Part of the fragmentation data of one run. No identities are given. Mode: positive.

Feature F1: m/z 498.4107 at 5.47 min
mz = 107.0850 109.1040 137.0950 147.0852 165.0899 183.0997 193.0845 211.0965 372.9598 445.4605 449.4033 463.3800 481.3851 481.4153 481.4417 481.4673
Abundance = 0.02 0.01 0.03 0.01 0.61 0.02 0.20 0.30 0.03 0.01 0.02 1.00 0.03 0.04 0.04 0.02

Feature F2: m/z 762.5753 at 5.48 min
mz = 184.0723 621.4853 704.5218 728.5198 729.5389
Abundance = 0.20 0.44 1.00 0.01 0.01

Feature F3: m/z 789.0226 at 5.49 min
mz = 184.0731 336.2599 599.4814 618.4541 645.4731 645.4956 646.4665 646.4955 647.4932 648.4968 730.5276 731.5275 741.4596 754.5256 755.5507 756.5699 776.4922 776.5181 776.5611 777.5126 777.5475 778.5291 778.5768 779.5363 780.5434 781.5518 782.5260 782.5593 782.5826 789.0195
Abundance = 0.07 0.01 0.02 0.01 0.02 0.04 0.02 0.13 1.00 0.14 0.05 0.02 0.01 0.02 0.03 0.03 0.01 0.03 0.02 0.05 0.01 0.13 0.01 0.16 0.23 0.15 0.01 0.04 0.02 0.03

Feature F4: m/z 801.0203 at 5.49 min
mz = 146.9799 184.0717 219.1740 595.4745 617.4516 618.4562 645.4860 741.4429 742.4490 778.5390 779.5363 780.5483 784.5081 784.5329 798.9818 801.0205
Abundance = 0.04 0.11 0.39 0.11 0.92 0.20 0.02 1.00 0.20 0.19 0.32 0.30 0.05 0.04 0.04 0.24

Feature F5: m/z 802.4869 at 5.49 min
mz = 184.0719 219.1737 220.1777 597.4882 617.4578 618.4573 619.4657 661.4807 729.4626 742.4485 743.4539 778.5364 785.5292 799.9771 800.5132
Abundance = 0.17 1.00 0.46 0.04 0.02 0.04 0.23 0.03 0.03 0.03 0.35 0.05 0.27 0.03 0.06

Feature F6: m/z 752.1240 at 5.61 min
mz = 146.9810 184.0727 185.0822 413.2274 547.4372 547.4728 563.5059 569.4554 623.4968 693.4410 730.5424 731.5265 731.5598 732.5189 732.5496
Abundance = 0.10 0.15 0.04 0.06 0.05 0.23 0.22 0.80 0.25 1.00 0.06 0.07 0.11 0.05 0.05

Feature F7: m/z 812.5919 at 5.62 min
mz = 184.0727 387.2899 627.5317 671.5027 754.5394 804.5510
Abundance = 0.06 0.04 0.06 1.00 0.49 0.02

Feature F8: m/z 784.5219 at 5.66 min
mz = 184.0721 185.0773 186.0769 187.0806 219.1730 599.4996 621.4865 621.5071 643.4708 730.5187 730.5523 741.4459 766.5223 782.0919
Abundance = 0.49 0.14 0.14 0.04 1.00 0.10 0.06 0.03 0.67 0.05 0.03 0.39 0.05 0.03

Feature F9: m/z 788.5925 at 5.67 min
mz = 184.0729 647.5024 730.5370
Abundance = 0.06 1.00 0.46

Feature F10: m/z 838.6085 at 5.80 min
mz = 184.0733 651.5344 652.5380 653.5405 697.5182 780.5532
Abundance = 0.01 0.14 0.22 1.00 0.43 0.11

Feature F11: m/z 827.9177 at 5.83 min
mz = 184.0735 185.0705 367.1965 643.4727 644.4781 644.5038 645.4897 670.4725 672.4901 686.5240 744.4442 756.5194 756.5510 756.5748 757.5706 768.4456 768.4650 769.4763 769.5370 769.5632 787.4591 788.4575 793.5684 798.0118 798.5222 802.5645 803.5460 805.5537 806.5446 806.5775 807.5213 807.5763 808.5497 809.5536 809.5995 824.9998
Abundance = 0.72 0.06 0.03 0.04 0.05 0.05 0.09 0.05 0.05 0.45 0.09 0.04 0.07 0.09 0.16 0.05 0.17 0.16 0.12 0.15 0.15 0.08 0.06 0.03 0.03 0.04 0.04 0.07 0.24 0.61 0.03 1.00 0.15 0.09 0.38 0.04

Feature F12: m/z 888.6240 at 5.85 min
mz = 184.0726 341.3038 342.3078 627.5325 628.5371 703.5645 830.5681
Abundance = 0.09 0.06 0.04 0.18 0.96 0.04 1.00

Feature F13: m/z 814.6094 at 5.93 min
mz = 184.0726 627.5327 628.5413 629.5359 673.5167 755.4598 756.5525
Abundance = 0.11 0.02 0.04 0.20 0.23 0.01 1.00

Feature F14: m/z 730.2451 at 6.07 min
mz = 86.0983 124.9996 184.0731 185.0768 529.4979 712.5664 712.5840
Abundance = 0.01 0.03 1.00 0.11 0.01 0.03 0.04

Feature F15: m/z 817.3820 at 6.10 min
mz = 184.0724 185.0753 186.0768 478.3341 550.3111 550.3412 645.4893 645.5281 673.5484 674.5156 675.4954 675.5334 676.5267 769.4847 806.5694 807.5694 808.5734 809.5807 810.5781
Abundance = 0.31 0.04 0.02 0.01 0.02 0.01 0.14 0.01 0.01 0.04 0.02 0.04 0.22 0.13 1.00 0.42 0.56 0.40 0.17

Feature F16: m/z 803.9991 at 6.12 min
mz = 184.0719 185.0772 621.4896 732.5423 782.5725 783.5775 783.6196 784.5306 784.5612 784.5757 784.6025 784.6630
Abundance = 0.47 0.10 0.01 0.01 0.57 1.00 0.06 0.04 0.10 0.22 0.19 0.03

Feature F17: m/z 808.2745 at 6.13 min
mz = 86.0981 125.0004 184.0737 185.0765 186.0784 804.9966 805.9976
Abundance = 0.03 0.06 1.00 0.35 0.11 0.02 0.04

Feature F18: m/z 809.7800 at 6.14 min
mz = 125.0001 184.0735 185.0766 186.0784 187.0801 806.9935
Abundance = 0.04 1.00 0.51 0.37 0.05 0.10

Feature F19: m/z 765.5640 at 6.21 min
mz = 313.2739 314.2776 355.2818 580.5392 622.5151 623.5037 624.5063 763.0838
Abundance = 0.01 0.01 0.01 0.02 0.01 0.16 1.00 0.01

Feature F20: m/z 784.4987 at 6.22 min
mz = 86.0980 125.0006 184.0735 185.0765 186.0781 497.3417 782.0685
Abundance = 0.03 0.06 1.00 0.54 0.28 0.02 0.13

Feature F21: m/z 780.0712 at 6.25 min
mz = 184.0729 185.0753 186.0801 502.3416 597.4831 624.4872 624.5237 638.5222 721.4718 758.5699 759.5721 760.5760
Abundance = 0.47 0.06 0.01 0.01 0.08 0.03 0.04 0.03 0.07 0.60 1.00 0.51

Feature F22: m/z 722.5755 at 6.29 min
mz = 184.0730 185.0768 186.0783 201.1641 266.2835 279.2691 359.2581 364.2604 438.2977 482.2679 581.4913 704.5022
Abundance = 0.41 0.12 0.05 0.02 0.05 0.05 1.00 0.64 0.03 0.08 0.37 0.05

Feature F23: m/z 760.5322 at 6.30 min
mz = 86.0978 125.0001 184.0733 185.0762 186.0780 758.1451
Abundance = 0.02 0.05 1.00 0.54 0.28 0.11

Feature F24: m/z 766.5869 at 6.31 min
mz = 184.0725 581.5400 623.5024 624.5057 625.5096
Abundance = 0.01 0.01 0.10 0.14 1.00

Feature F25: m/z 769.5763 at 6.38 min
mz = 170.0560 184.0717 313.2764 314.2819 327.2897 579.5348 580.5367 599.5004 600.5073 626.5161 627.5237 628.5251 752.5446
Abundance = 0.02 0.03 0.01 0.02 0.01 0.11 1.00 0.04 0.27 0.13 0.11 0.58 0.10

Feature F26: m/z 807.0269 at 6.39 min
mz = 86.0972 124.9994 184.0729 623.4977 747.4955 807.0383
Abundance = 0.01 0.04 1.00 0.02 0.02 0.03

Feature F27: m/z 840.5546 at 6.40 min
mz = 184.0727 655.5650 699.5340 782.5662 840.5580
Abundance = 0.01 0.52 0.86 0.10 1.00

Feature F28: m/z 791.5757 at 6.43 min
mz = 124.9998 184.0726 185.0756 339.2884 340.2909 480.3412 481.3445 550.3287 551.3313 606.5530 649.5195 650.5205 789.0466 791.5695
Abundance = 0.01 0.24 0.09 0.01 0.01 0.01 0.01 0.01 0.03 0.05 0.10 0.68 0.03 1.00

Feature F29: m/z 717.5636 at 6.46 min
mz = 184.0725 575.5006 576.5057
Abundance = 0.15 0.09 1.00

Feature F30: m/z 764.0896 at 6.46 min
mz = 313.2765 579.5318 623.5027
Abundance = 0.01 0.24 1.00

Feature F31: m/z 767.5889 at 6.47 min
mz = 339.2893 340.2932 624.5253 625.5186 626.5209 765.0950
Abundance = 0.07 0.07 0.02 0.20 1.00 0.02

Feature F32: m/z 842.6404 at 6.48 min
mz = 184.0723 657.5706 659.4985 701.5491 783.4937 784.5845
Abundance = 0.06 0.04 0.03 1.00 0.04 0.61

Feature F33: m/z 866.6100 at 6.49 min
mz = 184.0723 385.2748 681.5787 725.5500 808.5853
Abundance = 0.05 0.01 0.04 1.00 0.58

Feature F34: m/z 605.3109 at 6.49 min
mz = 117.0086 189.0867 235.0492 285.2496 403.2431 570.4681 575.3017 605.3154
Abundance = 0.08 0.01 0.01 0.02 0.02 0.01 0.31 1.00

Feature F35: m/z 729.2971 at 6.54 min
mz = 184.0737 339.2984 340.2884 588.5084
Abundance = 1.00 0.12 0.06 0.72

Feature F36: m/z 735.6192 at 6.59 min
mz = 86.0971 124.9996 184.0725 185.0753 478.3298 479.3328 496.3412 497.3417 552.5043 733.2265
Abundance = 0.03 0.08 1.00 0.46 0.02 0.03 0.03 0.05 0.03 0.13

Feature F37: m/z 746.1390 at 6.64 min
mz = 146.9811 184.0725 185.0745 186.0759 478.3336 551.5057 552.5021 573.4810 574.4888 697.4711 698.4766 703.4541 703.4830 734.5715 735.5726 736.5734
Abundance = 0.02 1.00 0.07 0.02 0.03 0.03 0.02 0.06 0.05 0.09 0.08 0.02 0.02 0.66 0.58 0.03

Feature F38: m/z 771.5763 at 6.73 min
mz = 146.9823 184.0725 185.0755 504.3391 504.3607 577.5143 591.5466 599.5033 628.5309 630.5432 723.4896 753.5814 753.6014 760.5839 761.5837 762.5942 763.5945 769.1266
Abundance = 0.01 0.28 0.02 0.02 0.01 0.04 0.01 0.09 0.02 0.11 0.16 0.01 0.02 1.00 0.04 0.02 0.01 0.01

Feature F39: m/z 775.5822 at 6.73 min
mz = 292.2999 293.3023 385.2744 386.2781 390.2762 391.2797 508.2842 509.2886 633.5270 634.5259 757.5292
Abundance = 0.03 0.03 0.86 1.00 0.56 0.46 0.06 0.08 0.04 0.58 0.07

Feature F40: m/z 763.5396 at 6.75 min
mz = 124.9994 184.0730 185.0761 186.0775 187.0802 378.2760 379.2792 385.2739 386.2753 622.5278 761.1574
Abundance = 0.03 1.00 0.48 0.36 0.05 0.03 0.02 0.05 0.08 0.04 0.07

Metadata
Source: Mus musculus
Method: positive mode
Material: tibialis anterior skeletal muscle
Health: muscular dystrophy model
Genotype: mdx/mTR mutant
Project: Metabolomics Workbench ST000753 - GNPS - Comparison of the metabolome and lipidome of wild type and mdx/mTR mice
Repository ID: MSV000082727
